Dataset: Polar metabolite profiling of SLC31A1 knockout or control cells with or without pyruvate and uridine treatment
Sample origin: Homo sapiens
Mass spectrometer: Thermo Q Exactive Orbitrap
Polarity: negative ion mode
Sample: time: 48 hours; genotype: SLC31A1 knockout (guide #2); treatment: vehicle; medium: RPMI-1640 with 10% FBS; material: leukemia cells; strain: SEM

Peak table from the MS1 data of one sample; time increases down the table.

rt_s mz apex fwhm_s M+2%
550 425.095 4.5e5 34 -
550 287.041 4.3e5 10 -
550 165.067 4.2e5 12 -
550 130.015 3.6e5 25 -
550 460.079 3.3e5 27 -
550 395.064 3.1e5 17 -
550 223.046 2.8e5 6 -
550 248.050 2.4e5 22 -
550 381.982 2.1e5 4 -
550 431.096 2.0e5 4 -
550 258.985 1.6e5 4 -
550 394.067 1.4e5 22 -
550 334.048 1.4e5 4 -
550 237.062 1.4e5 4 -
550 448.079 1.2e5 10 -
551 365.055 1.5e5 13 -
551 259.987 1.0e5 6 -
552 292.068 7.2e5 12 -
552 121.030 6.2e5 97 -
552 88.004 5.7e5 354 -
552 98.967 4.9e5 47 -
552 221.031 4.2e5 11 -
552 349.042 2.7e5 23 -
552 383.047 2.0e5 4 -
552 350.048 1.8e5 7 -
552 126.003 1.7e5 6 -
552 499.095 1.6e5 18 -
552 257.030 1.6e5 4 -
552 145.051 1.5e5 12 -
552 505.064 1.5e5 16 -
552 410.029 1.2e5 12 -
552 313.079 1.2e5 4 -
552 316.036 1.0e5 4 -
552 407.064 1.0e5 4 -
552 275.093 1.0e5 4 -
552 427.052 9.7e4 3 -
553 381.049 9.5e4 7 -
553 100.040 3.1e5 15 -
553 199.025 2.7e5 34 -
553 462.079 2.3e5 33 -
